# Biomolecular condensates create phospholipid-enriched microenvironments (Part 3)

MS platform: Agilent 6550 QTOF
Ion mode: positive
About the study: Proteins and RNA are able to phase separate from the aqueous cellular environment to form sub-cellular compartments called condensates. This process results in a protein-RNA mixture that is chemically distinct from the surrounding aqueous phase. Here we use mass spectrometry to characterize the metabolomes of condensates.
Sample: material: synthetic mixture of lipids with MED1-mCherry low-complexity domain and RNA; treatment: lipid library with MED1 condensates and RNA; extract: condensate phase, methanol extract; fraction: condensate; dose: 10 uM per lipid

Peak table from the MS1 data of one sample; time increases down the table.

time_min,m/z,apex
1.61,242.212,2.7e4
1.61,175.148,2.4e4
1.61,382.295,2.1e4
1.61,930.191,1.8e4
1.61,354.286,1.8e4
1.61,638.102,1.6e4
1.61,322.275,1.5e4
1.61,252.236,1.2e4
1.61,171.103,9.0e3
1.61,185.153,8.5e3
1.63,250.179,2.4e4
1.63,109.101,2.3e4
1.63,240.195,2.2e4
1.63,97.064,1.8e4
1.63,213.184,1.8e4
1.63,388.339,1.8e4
1.63,212.168,1.5e4
1.63,89.070,1.5e4
1.63,237.184,1.4e4
1.63,312.253,1.4e4
1.63,121.101,1.2e4
1.63,344.315,1.1e4
1.63,241.144,1.1e4
1.63,336.206,1.0e4
1.63,952.173,1.0e4
1.63,111.080,1.0e4
1.63,139.111,9.9e3
1.63,115.075,9.3e3
1.65,295.203,3.1e4
1.65,384.311,3.0e4
1.65,314.271,2.2e4
1.65,436.362,2.2e4
1.65,332.184,2.2e4
1.65,387.321,1.8e4
1.65,428.382,1.8e4
1.65,392.312,1.7e4
1.65,195.135,1.6e4
1.65,370.259,1.5e4
1.65,181.122,1.4e4
1.65,169.086,1.4e4
1.65,286.243,1.3e4
1.65,137.095,1.3e4
1.65,199.169,1.3e4
1.65,342.227,1.3e4
1.65,254.140,1.2e4
1.65,197.154,1.2e4
1.65,171.138,1.2e4
1.65,153.091,1.1e4
1.65,246.171,1.1e4
1.65,269.174,1.0e4
1.65,222.148,1.0e4
1.65,270.209,1.0e4
1.65,264.195,1.0e4
1.65,221.150,9.9e3
1.65,243.161,9.7e3
1.65,149.059,9.7e3
1.65,287.188,9.7e3
1.65,281.175,9.6e3
1.65,240.161,9.5e3
1.65,193.123,9.2e3
1.65,161.095,9.0e3
1.65,257.210,8.3e3
1.65,207.137,8.2e3
1.66,410.346,2.8e4
1.66,316.284,2.6e4
1.66,317.056,2.1e4
1.66,307.201,1.9e4
1.66,364.285,1.9e4
1.66,239.158,1.8e4
1.66,302.196,1.7e4
1.66,183.101,1.5e4
1.66,225.149,1.4e4
1.66,256.191,1.4e4
1.66,196.169,1.3e4
1.66,211.133,1.2e4
1.66,273.172,1.2e4
1.66,167.106,1.2e4
1.66,358.296,1.2e4
1.66,141.091,1.1e4
1.66,323.186,1.1e4
1.66,223.168,1.1e4
1.66,183.137,1.1e4
1.66,382.989,1.1e4
1.66,197.117,1.1e4
1.66,298.202,1.1e4
1.66,285.241,1.1e4
1.66,155.106,1.1e4
1.66,299.220,1.1e4
1.66,327.253,1.1e4
1.66,230.175,1.0e4
1.66,328.211,1.0e4
1.66,251.199,9.6e3
1.66,346.268,9.5e3
1.66,344.279,9.4e3
1.66,283.188,9.3e3
1.66,328.286,9.0e3
1.66,278.178,8.9e3
1.66,199.133,8.7e3
1.66,282.206,8.4e3
1.66,388.309,8.4e3
1.68,242.176,3.0e4
1.68,238.179,1.1e4
1.68,173.083,9.1e3
1.70,100.075,1.8e4
1.71,272.187,1.2e4
1.73,575.502,2.2e4
1.73,603.535,2.0e4
1.74,721.507,1.9e4
1.74,396.394,1.8e4
1.74,253.215,1.6e4
1.74,189.087,1.5e4
1.76,299.258,2.9e4
1.76,672.525,2.9e4
1.76,903.398,2.1e4
1.76,279.231,1.7e4
1.76,100.039,1.5e4
1.78,577.517,1.5e4
1.78,254.051,1.1e4
1.81,380.014,2.1e4
1.83,716.552,2.0e4
1.84,102.127,2.3e4
1.84,314.096,1.6e4
1.84,301.209,1.6e4
1.86,329.095,1.4e4
1.88,342.303,1.7e4
1.88,363.061,1.1e4
1.89,256.193,1.4e4
1.89,272.188,1.1e4
1.91,688.521,3.1e4
1.91,775.594,2.4e4
1.91,371.075,2.3e4
1.91,766.532,1.6e4
1.91,223.169,1.6e4
1.91,259.157,1.5e4
1.91,493.393,1.5e4
1.91,143.081,1.3e4
1.91,402.321,1.1e4
1.91,338.234,1.1e4
1.91,356.319,1.1e4
1.91,235.131,1.0e4
1.91,172.133,9.8e3
1.93,309.210,3.1e4
1.93,159.076,2.9e4
1.93,307.299,2.5e4
1.93,187.071,2.4e4
1.93,239.156,2.3e4
1.93,256.263,1.8e4
1.93,229.144,1.7e4
1.93,286.240,1.6e4
1.93,183.101,1.5e4
1.93,421.334,1.5e4
1.93,352.230,1.5e4
1.93,199.169,1.4e4
1.93,145.098,1.3e4
1.93,217.112,1.3e4
1.93,197.153,1.2e4
1.93,215.127,1.2e4
1.93,275.164,1.2e4
1.93,235.169,1.2e4
1.93,118.086,1.1e4
1.93,137.095,1.1e4
1.93,240.196,1.1e4
1.93,129.065,1.1e4
1.93,383.319,9.8e3
1.93,213.113,9.4e3
1.93,207.137,8.4e3
1.94,255.194,2.8e4
1.94,223.205,2.5e4
1.94,313.160,2.5e4
1.94,279.160,2.4e4
1.94,285.206,2.3e4
1.94,195.136,2.3e4
1.94,291.263,2.2e4
1.94,629.153,2.1e4
1.94,121.051,1.9e4
1.94,280.190,1.8e4
1.94,329.268,1.7e4
1.94,277.248,1.6e4
1.94,301.238,1.5e4
1.94,251.196,1.5e4
1.94,163.075,1.4e4
1.94,261.242,1.4e4
1.94,242.178,1.4e4
1.94,369.323,1.3e4
1.94,165.090,1.3e4
1.94,253.179,1.3e4
1.94,335.230,1.2e4
1.94,355.257,1.2e4
1.94,268.067,1.2e4
1.94,224.128,1.2e4
1.94,199.097,1.1e4
1.94,265.215,1.1e4
1.94,269.176,1.0e4
1.94,185.153,9.0e3
1.94,163.147,8.8e3
1.96,131.081,3.1e4
1.96,283.263,2.6e4
1.96,192.086,2.6e4
1.96,273.172,2.2e4
1.96,257.176,2.1e4
1.96,271.191,2.0e4
1.96,196.169,2.0e4
1.96,243.159,2.0e4
1.96,225.148,1.9e4
1.96,339.289,1.8e4
1.96,287.221,1.8e4
1.96,342.226,1.8e4
1.96,370.224,1.7e4
1.96,203.106,1.7e4
1.96,349.346,1.5e4
1.96,201.107,1.4e4
1.96,232.155,1.3e4
1.96,298.202,1.3e4
1.96,288.211,1.2e4
1.96,256.229,1.2e4
1.96,202.143,1.1e4
1.96,419.088,1.1e4
1.96,265.252,1.1e4
1.96,205.086,1.1e4
1.96,318.226,1.0e4
1.96,309.280,1.0e4
1.96,223.131,9.7e3
1.96,388.305,9.5e3
1.98,241.182,3.1e4
1.98,213.149,2.5e4
1.98,297.278,2.5e4
1.98,173.082,2.4e4
1.98,149.059,2.3e4
1.98,311.256,2.2e4
1.98,376.212,2.2e4
1.98,213.184,2.2e4
1.98,271.226,2.2e4
1.98,255.160,2.2e4
1.98,111.044,1.8e4
1.98,309.172,1.8e4
1.98,161.095,1.8e4
1.98,246.171,1.7e4
1.98,267.160,1.7e4
1.98,238.177,1.5e4
1.98,300.256,1.4e4
1.98,169.086,1.4e4
1.98,155.071,1.3e4
1.98,274.202,1.3e4
1.98,243.197,1.3e4
1.98,219.103,1.2e4
1.98,181.159,1.2e4
1.98,332.243,1.2e4
1.98,259.193,1.2e4
1.98,185.117,1.2e4
1.98,327.078,1.2e4
1.98,289.247,1.2e4
1.98,252.156,1.1e4
1.98,200.129,1.1e4
1.98,374.289,1.1e4
1.98,111.080,1.0e4
1.98,381.335,8.6e3
1.99,332.184,2.9e4
1.99,371.314,2.7e4
1.99,266.174,2.5e4
1.99,283.226,2.4e4
1.99,285.242,2.3e4
1.99,260.182,2.3e4
1.99,299.222,2.0e4
1.99,370.259,1.9e4
1.99,325.273,1.9e4
1.99,181.122,1.7e4
1.99,323.186,1.7e4
1.99,355.286,1.7e4
1.99,211.132,1.6e4
1.99,254.140,1.6e4
1.99,199.133,1.6e4
1.99,167.107,1.5e4
1.99,341.270,1.4e4
1.99,346.258,1.4e4
1.99,197.118,1.3e4
1.99,273.205,1.3e4
1.99,322.295,1.3e4
1.99,225.184,1.2e4
1.99,219.173,1.2e4
1.99,249.221,1.1e4
1.99,191.105,1.1e4
1.99,227.129,1.1e4
1.99,283.184,1.0e4
1.99,195.102,9.9e3
1.99,119.085,9.8e3
1.99,182.081,9.4e3
1.99,269.140,8.6e3
2.01,272.222,2.5e4
2.01,313.236,2.2e4
2.01,171.137,1.8e4
2.01,355.321,1.7e4
2.01,210.115,1.6e4
2.01,416.216,1.6e4
2.01,267.228,1.6e4
2.01,307.201,1.6e4
2.01,325.309,1.5e4
2.01,372.314,1.3e4
2.01,360.273,1.3e4
2.01,328.287,1.2e4
2.01,179.107,1.1e4
2.01,281.176,1.1e4
2.01,363.361,1.1e4
2.01,256.159,9.9e3
2.01,399.346,8.5e3
2.02,267.194,2.1e4
2.02,278.181,2.1e4
2.02,354.284,1.9e4
2.02,302.240,1.5e4
2.02,369.336,1.3e4
2.02,193.122,1.2e4
2.02,427.377,1.0e4
2.02,369.302,1.0e4
2.04,327.289,2.0e4
2.04,89.070,1.6e4
2.04,537.419,1.5e4
2.04,265.182,1.5e4
2.04,359.254,1.2e4
2.04,358.297,1.1e4
2.06,207.065,2.6e4
2.06,236.128,2.6e4
2.06,89.034,2.5e4
2.06,327.251,1.7e4
2.06,934.640,1.7e4
2.06,583.415,1.4e4
2.06,243.123,1.2e4
2.06,357.294,1.2e4
2.06,296.206,1.1e4
2.06,385.327,1.1e4
2.06,417.962,1.1e4
2.06,285.135,1.0e4
2.06,227.052,9.4e3
2.08,569.436,1.9e4
2.08,285.134,1.2e4
2.08,180.174,9.4e3
2.08,367.319,9.0e3
2.08,177.089,9.0e3
2.09,317.057,2.8e4
2.09,267.124,1.5e4
2.09,153.092,1.2e4
2.11,262.105,1.8e4
2.11,341.197,1.4e4
2.11,148.060,1.2e4
2.11,389.973,9.1e3
2.12,794.635,2.9e4
2.12,367.991,2.8e4
2.12,218.103,2.6e4
2.12,328.212,1.7e4
2.12,397.368,9.6e3
2.14,383.351,1.2e4
2.14,935.644,1.1e4
2.14,824.618,1.1e4
2.14,231.175,1.0e4
2.16,585.431,2.2e4
2.16,732.547,1.5e4
2.16,295.261,1.1e4
2.16,194.101,1.0e4
2.16,678.479,9.6e3
2.16,176.091,9.2e3
2.16,588.476,9.0e3
2.17,675.467,2.4e4
2.17,367.357,8.5e3
2.19,686.545,1.6e4
2.19,701.560,1.3e4
2.19,201.108,8.6e3
2.21,327.248,1.5e4
2.21,604.472,1.2e4
2.21,305.269,1.2e4
2.21,501.956,8.3e3
2.22,341.304,2.1e4
2.22,808.623,1.1e4
2.22,156.954,1.0e4
2.24,461.363,2.4e4
2.24,224.165,1.4e4
2.24,202.107,1.3e4
2.24,277.249,9.4e3
2.24,256.156,8.8e3
2.26,100.075,1.5e4
2.26,158.082,1.2e4
2.26,290.919,1.2e4
2.26,227.129,7.4e3
2.27,580.442,2.2e4
2.27,174.076,1.3e4
2.27,111.053,1.0e4
2.27,233.190,1.0e4
2.27,645.497,8.1e3
2.29,289.183,9.8e3
2.29,158.094,8.7e3
2.31,301.240,9.1e3
2.32,504.405,2.3e4
2.32,512.428,1.1e4
2.32,419.087,9.3e3
2.34,216.159,1.4e4
2.34,313.983,1.3e4
2.34,363.220,1.0e4
2.34,344.281,8.7e3
2.36,208.135,2.2e4
2.36,436.342,1.7e4
2.36,550.628,1.4e4
2.36,745.586,1.4e4
2.36,730.574,1.0e4
